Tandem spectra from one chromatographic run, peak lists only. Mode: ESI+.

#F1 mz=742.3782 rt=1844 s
strong (>30%): 599.2507 655.3130
medium (5-30%): 184.0726 369.1817 543.1886
weak (<5%): 123.0389 204.7607 313.1197 393.0274 597.4329 621.2942 651.7136 684.2320 691.3035

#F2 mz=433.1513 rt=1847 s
strong (>30%): 377.0448
medium (5-30%): 215.0738 222.9869 244.9362 279.0714 320.9577
weak (<5%): 159.0071 187.0883 226.9161 271.1610 322.8747 335.2186 377.7745 415.2853

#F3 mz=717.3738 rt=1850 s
strong (>30%): 619.5415 699.5289
medium (5-30%): 621.3818 629.4606 655.5106 657.5487 659.3600 660.4678 661.3431 700.5178
weak (<5%): 184.0647 279.2174 669.3553 672.5010

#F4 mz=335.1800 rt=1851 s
strong (>30%): 243.1921 271.2127 279.1175
medium (5-30%): 205.0428 213.1656 215.1271 223.0449 277.1354 281.1051 317.2491
weak (<5%): 193.0376 249.1442 279.9116 305.1554

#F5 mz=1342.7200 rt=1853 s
strong (>30%): 656.6936 720.4597 721.3461 722.3452 793.6520 936.7825 964.4225 1190.5165 1255.7866 1324.8661
medium (5-30%): 542.4165 724.1047 736.2215 1281.4634

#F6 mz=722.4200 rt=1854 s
strong (>30%): 622.3639 623.3406
medium (5-30%): 184.0770 537.4875 579.6855 621.4918 624.3151 664.4186 704.3529 705.7201
weak (<5%): 567.3115 581.6056 635.4595 662.2590

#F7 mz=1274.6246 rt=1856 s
strong (>30%): 581.4052 713.5731 887.7975 910.5743 1011.9117 1220.5415 1238.7595 1256.7113
medium (5-30%): 532.1184 637.1791 1008.2080 1014.6095 1156.3828 1215.1737

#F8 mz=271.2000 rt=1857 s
strong (>30%): 159.0459 215.1042 253.1401
medium (5-30%): 211.0960 213.0576 229.1436 254.2001
weak (<5%): 113.0864 169.0882 197.2085 217.2368 235.1265 239.2663 241.1902

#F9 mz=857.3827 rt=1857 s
strong (>30%): 184.0724 770.4735
medium (5-30%): 124.9375 142.9478 354.4183 369.1840 449.3711 465.2335 466.2357 485.2017 486.2062 494.4282 689.2892 769.4728

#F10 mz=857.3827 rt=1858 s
strong (>30%): 769.6486 770.5149
medium (5-30%): 572.3672 654.6093 671.6536 672.6047 797.3375 801.5554 821.5394 839.5886
weak (<5%): 184.0025 521.3701 772.5016 840.4675

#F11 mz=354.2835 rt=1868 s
strong (>30%): 103.0413 175.0806 337.2380
weak (<5%): 267.0122 309.2064

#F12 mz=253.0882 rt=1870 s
strong (>30%): 59.0725 195.0813 210.9864 235.1494
medium (5-30%): 141.0034 151.0669 168.9451 193.0491 197.1481 207.2145 217.1880 225.2465
weak (<5%): 177.0988 209.2130

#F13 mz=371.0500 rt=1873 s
strong (>30%): 259.1335 328.9617 355.0211
medium (5-30%): 129.0506 147.0587 194.9493 241.0905 266.9768 294.9687 310.9635 325.2684 353.1037 354.1095
weak (<5%): 326.1914

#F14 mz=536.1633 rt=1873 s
strong (>30%): 149.0443 281.0500 299.0606 415.0351
medium (5-30%): 167.0547 221.0834 223.0623 239.0941 341.0163 344.9750 359.0272
weak (<5%): 147.0650 225.0419 326.9640

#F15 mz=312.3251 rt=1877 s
strong (>30%): 294.1849 312.3269
medium (5-30%): 151.1047 226.9305 252.1494 253.1661 254.2267 256.2584 267.2294 270.1145 276.2710 295.1801
weak (<5%): 266.2475 277.1022

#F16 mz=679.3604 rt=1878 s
strong (>30%): 494.4858 661.6128 662.4487
medium (5-30%): 184.0941 515.2955 518.5304 549.3359 581.5051 590.8144 623.4764 633.4850 634.9268 643.4774 660.6171

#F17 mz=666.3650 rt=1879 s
strong (>30%): 509.1828 621.3080
medium (5-30%): 271.2046 279.1135 335.1757 433.1523 453.1209 565.2457
weak (<5%): 213.1626 215.1420 223.0508 241.1939 243.1733

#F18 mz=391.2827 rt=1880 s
strong (>30%): 148.9767 279.1154
medium (5-30%): 113.1091 167.0034 261.1183 373.3293
weak (<5%): 233.1556 237.2868 247.1858 279.7168 328.3939 335.2704 346.3527 374.4374

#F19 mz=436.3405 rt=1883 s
strong (>30%): 98.9838 100.1118
medium (5-30%): 149.0228
weak (<5%): 114.0524 115.0307 136.9747 166.8339 166.9988 173.8796 251.0441 346.8858

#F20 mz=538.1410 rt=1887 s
strong (>30%): 505.1350 521.0888
medium (5-30%): 281.0559 283.0784 493.4646 519.6772 521.7533
weak (<5%): 282.0649 475.5162 480.3982 492.5570 502.5240 504.3078 505.7435

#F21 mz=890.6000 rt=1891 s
strong (>30%): 705.6700 803.5605 872.6509
medium (5-30%): 363.3228 487.2553 505.3293 509.3556 510.3499 606.2264 718.4575 771.5936 792.6777 827.5854 845.5397

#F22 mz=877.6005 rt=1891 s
strong (>30%): 219.1732 336.1902
medium (5-30%): 163.1110 364.1854 396.2114 470.2226 498.2939 554.3560
weak (<5%): 184.0731 346.1736 576.2673 660.4046 716.4706 877.6002

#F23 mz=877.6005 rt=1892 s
strong (>30%): 396.1038 470.1933 576.2469 632.2385
medium (5-30%): 219.0340 364.2119 526.2112 558.2869 614.3508 660.4668 688.4326 772.5000 776.4253 791.4957

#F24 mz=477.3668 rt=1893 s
strong (>30%): 97.1000 115.8869 123.1172 137.1324 197.0788 255.1202 269.2302 318.3556 357.1588 401.2740 477.3677

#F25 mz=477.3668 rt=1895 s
strong (>30%): 459.3909
medium (5-30%): 255.0473 347.1713 396.1902 403.2296 414.3589 415.4523 417.3833 419.2720 421.2758 432.5147 441.3916 460.1567 469.4991

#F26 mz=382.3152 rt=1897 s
strong (>30%): 103.0098 175.0180 364.2408
medium (5-30%): 284.2919 322.1501 337.2203 338.0638 346.1756 365.2574
weak (<5%): 297.0133 319.0932 323.2519 336.2809 347.2791

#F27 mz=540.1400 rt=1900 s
strong (>30%): 523.0540
medium (5-30%): 283.0818 459.4525 477.3648 494.5105 495.4085 507.2381 521.5328
weak (<5%): 285.0938 435.4812 464.2904 479.6771 482.3600 524.0568

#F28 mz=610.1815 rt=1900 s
strong (>30%): 285.0085 355.0684
medium (5-30%): 149.0442 221.0833 239.0939 281.0499 299.0605 400.9828 415.0349 418.9936
weak (<5%): 167.0547 266.9973 344.9741 489.0525

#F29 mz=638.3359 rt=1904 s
strong (>30%): 526.1811 582.2430
medium (5-30%): 337.0226 393.0844 394.0877 525.1771 581.2397
weak (<5%): 100.1110 147.1161 184.0728 239.0458 338.0241 469.1118 470.1192

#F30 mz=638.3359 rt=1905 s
strong (>30%): 582.2786
medium (5-30%): 431.0771 581.2716 583.3281 593.5170 621.4295
weak (<5%): 453.4428 526.1485 533.3430 557.5767 575.5560 580.3942 619.7136 620.4086

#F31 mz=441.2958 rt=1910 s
strong (>30%): 269.2401 283.1932 301.1946 315.2100 381.3140 385.3574 396.2658 423.3029 424.2946
medium (5-30%): 129.0422 353.2731 367.2834 383.2242 395.3564

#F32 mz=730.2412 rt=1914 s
strong (>30%): 355.0969 371.0613 429.0583 445.0499 667.0903
medium (5-30%): 183.9571 206.9128 222.9787 281.0728 297.0290 314.8741 341.0484 519.0861
weak (<5%): 651.1659

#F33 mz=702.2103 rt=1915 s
strong (>30%): 355.0664 371.0790 429.1605 445.1555 667.0864
medium (5-30%): 206.9617 223.0568 297.1328 364.3039 517.4262 644.6207 683.6283 684.5588 685.5017

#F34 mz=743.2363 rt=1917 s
strong (>30%): 570.4745 571.4811 602.5890 644.7054 645.5896 682.9464 683.6145 707.4027 724.6355 725.5674
medium (5-30%): 449.7746 625.6010 655.3617 665.2976

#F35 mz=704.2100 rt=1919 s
strong (>30%): 183.9900 431.1516 447.1077 669.1380 686.6396
medium (5-30%): 222.9876 371.1002 372.0325 373.0429 429.1410 430.1047 445.0524 446.1176 668.3301

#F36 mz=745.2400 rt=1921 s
strong (>30%): 184.0907 604.7969 615.3589 647.9084 685.3854 727.6974
medium (5-30%): 184.9357 334.3546 345.3190 351.3336 360.1747 455.4525 579.4359 724.3555

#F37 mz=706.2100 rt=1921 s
strong (>30%): 183.9946 671.1192
medium (5-30%): 431.1098 433.1653 447.1535 448.1455 521.3463 688.5645
weak (<5%): 222.9289 355.2180 357.1839 372.1593 445.1533 449.3265

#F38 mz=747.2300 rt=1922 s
strong (>30%): 183.9546 729.6250
medium (5-30%): 184.9382 463.1966 606.6130 649.6257 687.6310 702.6912 728.8015
weak (<5%): 304.9974 688.5352 690.4613 703.5732 730.6152

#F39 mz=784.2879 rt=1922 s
strong (>30%): 184.0724
medium (5-30%): 100.1117 185.0763 207.9969
weak (<5%): 98.9825 120.9657 124.9990 133.1739 146.9808 186.0771 577.5128 599.5041 739.7089 758.1557

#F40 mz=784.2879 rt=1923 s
strong (>30%): 184.0196 421.3131 599.5518 643.5078 724.5897 725.6012 766.7235
medium (5-30%): 207.9418 364.2524 577.6807 686.6760 697.5381 726.6366 765.8878

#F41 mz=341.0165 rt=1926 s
strong (>30%): 305.3063 323.2694 325.0157
medium (5-30%): 281.1733 285.2357 299.2322 322.3380 324.3190 326.0229
weak (<5%): 97.0613 199.1564 235.2813 255.2981 283.2464

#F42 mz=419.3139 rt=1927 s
strong (>30%): 127.0726 275.1149
medium (5-30%): 85.0855 113.0887 141.0797 148.9644 261.1367 279.1108 289.1269 293.1587
weak (<5%): 99.1190 260.3034 307.2549 401.4026

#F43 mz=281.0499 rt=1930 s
strong (>30%): 281.0500
medium (5-30%): 265.0186
weak (<5%): 179.0924 221.1393 251.0007 254.9612 266.9979

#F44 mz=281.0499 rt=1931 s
strong (>30%): 221.1711 263.2500
medium (5-30%): 123.1314 151.1666 193.0692 211.1808 235.2688 236.9946 245.2932 262.2969 264.3097
weak (<5%): 83.0826 153.1172 223.1248

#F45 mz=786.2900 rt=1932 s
strong (>30%): 184.0257 601.5541
medium (5-30%): 208.0579 422.3638 645.5448 688.6890 698.4517 725.6255 726.7039 728.5570 740.4349 767.6963 768.6182 769.4779

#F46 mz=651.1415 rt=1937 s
strong (>30%): 341.3954 591.2439 595.2611 632.5796 633.4744
medium (5-30%): 184.1348 267.2578 355.2495 474.4493 553.5531 593.3741 605.5327 606.6973 634.5642

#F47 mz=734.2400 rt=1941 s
strong (>30%): 184.0328
medium (5-30%): 184.8940 357.1683 359.0826 373.1270 374.1141 375.1952 431.1530 432.2268 433.1979 447.1620 448.2763 449.1400 671.3008

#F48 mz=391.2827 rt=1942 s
strong (>30%): 113.0863 148.9331 279.0950
medium (5-30%): 166.9359 260.9602 373.2238
weak (<5%): 233.0284 251.0682 279.7719 289.2703 355.2964 374.1700

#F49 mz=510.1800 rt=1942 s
strong (>30%): 237.0784 238.0790 239.0750
weak (<5%): 163.0605 311.0987 313.0948 357.0685

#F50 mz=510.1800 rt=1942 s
strong (>30%): 461.1261
medium (5-30%): 237.0373 237.9854 239.0380 460.3274
weak (<5%): 311.0966 313.0435 461.9959 465.3863 492.5056 493.4562

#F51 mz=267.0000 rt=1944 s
strong (>30%): 249.1209
medium (5-30%): 123.1417 169.0627 193.0611 203.0028 207.0713 209.0870 211.0258 221.1386 225.1880 231.0977 239.1969 248.1246 249.9033

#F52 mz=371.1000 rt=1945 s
strong (>30%): 195.0351
medium (5-30%): 116.9677 268.9489 285.0086 310.9958 329.0063 355.0687
weak (<5%): 118.9833 159.0142 184.8557 192.8965 252.9536 266.9980 353.0430

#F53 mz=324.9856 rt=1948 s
strong (>30%): 307.2018
medium (5-30%): 137.0636 181.1333 241.2382 251.2291 265.1446 267.1601 269.1020 279.1428 281.0955 283.3432 289.2841 297.3322 306.3357

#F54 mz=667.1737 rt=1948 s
strong (>30%): 510.1869 622.3115
medium (5-30%): 184.0723 336.1819 509.1814 566.2495 621.3094
weak (<5%): 189.9806 271.2032 279.1158 280.1171 335.1762 421.3441 454.1236

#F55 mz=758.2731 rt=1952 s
strong (>30%): 183.9803 280.9772 429.1472 503.1710 698.5200
medium (5-30%): 341.0053 355.0488 573.4957 574.6100 617.5922 699.4559 714.3475 739.8245 740.7888

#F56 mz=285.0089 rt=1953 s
strong (>30%): 266.9958 268.9595
medium (5-30%): 193.0075 210.9763 225.0639 240.2638 243.1387 253.2724 268.0598
weak (<5%): 155.0892 185.2009 249.2132 257.2745 269.7853

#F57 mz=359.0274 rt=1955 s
strong (>30%): 270.9962 296.2004 313.3500 314.2197 341.2808 342.2744
medium (5-30%): 246.1849 269.1238 297.2682 299.1969 315.1324 317.2763 340.2846 343.0199

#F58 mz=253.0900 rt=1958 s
strong (>30%): 194.9785 210.9354 235.1234
medium (5-30%): 151.1403 168.9735 179.2294 193.1440 197.1564 207.0691 217.1071 224.9771
weak (<5%): 111.0674 161.1324 235.9782

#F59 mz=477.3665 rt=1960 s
strong (>30%): 95.0850 109.1002 111.1161 133.8598 159.1909 215.2094 375.1475 379.1455

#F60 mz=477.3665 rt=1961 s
strong (>30%): 432.3577 459.4343
medium (5-30%): 389.3286 393.2126 414.3580 417.4268 419.2151 421.2032 431.4854 441.2580 445.3473 449.4978 454.8147 460.3421

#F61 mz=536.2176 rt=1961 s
strong (>30%): 149.0443 281.0500 299.0607 344.9749
medium (5-30%): 167.0546 221.0831 223.0629 225.0420 239.0938 326.9646 341.0164 359.0273 415.0351
weak (<5%): 147.0649

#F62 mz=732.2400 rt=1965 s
strong (>30%): 184.0051 357.0276 371.1135 373.0602 429.1021 431.0657 445.1010 447.0986 669.0565
medium (5-30%): 355.1360 356.1162 372.0717 430.0651 446.1237

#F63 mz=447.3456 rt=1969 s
strong (>30%): 141.0607 289.0803 307.1996 431.1126
medium (5-30%): 99.0798 148.9745 343.0481 384.2399 402.2683 429.2126 430.4437
weak (<5%): 195.0354 342.1355 387.3619

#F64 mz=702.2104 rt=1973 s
strong (>30%): 355.0927 371.1166 429.0750 445.2129 667.2711 684.5020 685.5154
medium (5-30%): 206.9746 223.0774 297.0297 463.1320 519.2188 666.4352 683.5199

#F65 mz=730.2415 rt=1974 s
strong (>30%): 355.0829 371.0751 429.0905 445.0978 667.0403
medium (5-30%): 206.9357 222.9989 281.0752 297.0126 341.0043 519.1885 589.4050 651.1949 712.4160

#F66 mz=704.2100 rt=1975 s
strong (>30%): 184.1374 373.1221 430.1783 431.1398 447.2256 669.0436 686.6955
medium (5-30%): 371.1582 445.1636 464.5327 606.5605 646.8788 685.7498 687.3089

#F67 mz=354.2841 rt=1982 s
strong (>30%): 103.0588 175.0654 337.1750
medium (5-30%): 266.9533 336.3420
weak (<5%): 309.2188 318.1815 319.2640

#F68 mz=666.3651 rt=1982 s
strong (>30%): 509.1826 621.3076
medium (5-30%): 271.2046 279.1134 335.1753 433.1523 453.1205 565.2456
weak (<5%): 184.0726 213.1614 215.1423 223.0506 243.1723 311.2938

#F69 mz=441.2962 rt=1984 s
strong (>30%): 269.2084 283.2685 315.2161 381.2806 383.2356 385.4008 396.3854 423.2281 424.3632
medium (5-30%): 129.0190 301.3245 367.3620 378.1805 395.3532

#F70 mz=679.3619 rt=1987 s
strong (>30%): 494.4059 575.2474 619.3810 621.3990 661.4508 662.5894
medium (5-30%): 439.4005 591.1667 593.0682 594.8106 605.5129 616.6678 643.3900 660.6149

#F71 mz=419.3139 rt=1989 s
strong (>30%): 127.0873 275.1044
medium (5-30%): 85.0957 113.1190 141.1399 148.9789 261.0983 289.1610 293.1531
weak (<5%): 99.1095 279.2119 288.0955 307.1804 401.3219

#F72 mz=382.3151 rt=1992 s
strong (>30%): 103.0269 175.0732 337.2297 364.2904
medium (5-30%): 319.1799 322.3265 336.3756 347.2910 365.2921
weak (<5%): 222.2635 304.2971 324.2475 327.1662 346.2837

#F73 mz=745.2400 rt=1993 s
strong (>30%): 184.0597 647.6512 685.5052 726.6366 727.6139
medium (5-30%): 369.2437 376.3728 433.3292 434.2851 560.5864 573.6025 686.6189 709.5947 728.6143

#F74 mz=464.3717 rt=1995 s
strong (>30%): 149.0225
medium (5-30%): 100.1118 139.1134 157.9041 171.0303 198.9783 211.8560 264.2655 316.2660 319.0785 346.1446 354.2100

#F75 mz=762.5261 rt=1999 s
strong (>30%): 577.5490
medium (5-30%): 183.9635 621.4604 744.4675
weak (<5%): 184.8654 505.2367 506.1882 576.6030 578.5531 702.5222 717.5906 718.4772 726.9453 745.3972

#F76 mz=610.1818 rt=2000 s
strong (>30%): 149.0441 221.0831 281.0497 285.0083 299.0603 355.0682
medium (5-30%): 167.0544 239.0937 266.9976 344.9748 400.9828 415.0337 418.9944
weak (<5%): 326.9640

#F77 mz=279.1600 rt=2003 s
strong (>30%): 204.9738 261.1894
medium (5-30%): 149.0044 166.9939 243.2540
weak (<5%): 123.0898 165.1516 183.0548 219.1152 221.1143 223.1122 233.1692 251.0711 262.0291

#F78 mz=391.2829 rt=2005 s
strong (>30%): 113.0742 148.9652 279.0959
medium (5-30%): 166.9889 261.1042 373.2425
weak (<5%): 233.1684 279.8978 309.1119 328.2702 331.1976 346.0833 355.2331 374.2751

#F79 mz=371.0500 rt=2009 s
strong (>30%): 259.0885 328.9664 355.1187
medium (5-30%): 128.9590 146.9913 194.9801 241.1871 268.6987 294.9677 311.1186 352.3595 353.1017
weak (<5%): 314.1940 325.2438

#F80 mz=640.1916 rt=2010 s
strong (>30%): 280.9904 297.0382 355.0502 371.0861 455.3036 535.0466 583.3450 594.9662 623.4446
medium (5-30%): 298.9444 582.5314 584.3385 621.4874 622.4619

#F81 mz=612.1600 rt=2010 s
strong (>30%): 221.0833 355.0685 356.0692 357.0662
medium (5-30%): 149.0442 223.0789 239.0934 281.0494 285.0087 286.0081 287.0057 299.0608 301.0579 402.9821

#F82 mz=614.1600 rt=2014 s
strong (>30%): 357.0883 596.6496 597.2908
medium (5-30%): 281.0415 283.0017 297.0354 298.0745 299.0022 301.0961 355.0792 358.0605 359.0983 372.2012 373.0767

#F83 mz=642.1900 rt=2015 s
strong (>30%): 281.0080 283.1033 298.1899 357.0822 373.1878 560.6157 578.6931 582.5181 597.2086 623.6453 624.5206 625.5997
medium (5-30%): 297.1378 596.5558

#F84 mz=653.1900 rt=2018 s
strong (>30%): 447.1375 468.4376 597.3652 634.7045 635.5565
medium (5-30%): 369.2273 391.1323 405.3738 577.6539 589.7492 590.5522 593.4679 617.4914 636.5142

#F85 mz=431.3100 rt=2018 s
strong (>30%): 98.9838 361.0244
medium (5-30%): 149.0223 149.0443 151.0411 208.9520 210.9492 311.2932 343.0139 359.0276
weak (<5%): 312.2961 326.9831 341.0169 360.0283

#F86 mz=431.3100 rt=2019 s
strong (>30%): 125.0773 307.2750 318.9409 320.9331 343.0210
medium (5-30%): 141.1087 208.9748 237.1163 273.1865 289.2093 341.0514 342.0479 344.0533 413.3524

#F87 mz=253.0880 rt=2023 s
strong (>30%): 195.0236 210.9758 235.1434
medium (5-30%): 165.1818 193.0457 197.0997 207.1622 211.8608 217.1574
weak (<5%): 125.1474 169.0369 171.1477 179.1365 236.0679

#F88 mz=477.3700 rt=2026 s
strong (>30%): 100.8684 109.1011 123.0802 207.9083 255.1186 409.7195

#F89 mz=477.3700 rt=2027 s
strong (>30%): 432.2760 459.3493
medium (5-30%): 403.2162 417.3255 419.3428 431.2202 441.4314 460.3482
weak (<5%): 335.2185 365.2300 389.3557 396.2538 414.4286 433.1710

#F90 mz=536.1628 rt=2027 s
strong (>30%): 149.0441 281.0498 299.0603 344.9746
medium (5-30%): 167.0544 221.0830 223.0623 225.0419 239.0933 326.9638 341.0159 359.0266 415.0348
weak (<5%): 147.0649

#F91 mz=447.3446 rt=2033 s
strong (>30%): 141.0311 289.0468 307.0817 431.1454
medium (5-30%): 99.0675 429.3399
weak (<5%): 148.9006 167.0722 342.9812 384.2123 387.2195 402.2471 411.2785 430.2176

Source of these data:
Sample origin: Mus musculus
MS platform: LTQ Orbitrap Velos
Material: lung
Method: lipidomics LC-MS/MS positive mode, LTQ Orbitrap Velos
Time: 4 days
Study: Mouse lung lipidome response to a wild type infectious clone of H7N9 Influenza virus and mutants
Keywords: omics, lipidomics, H7N9
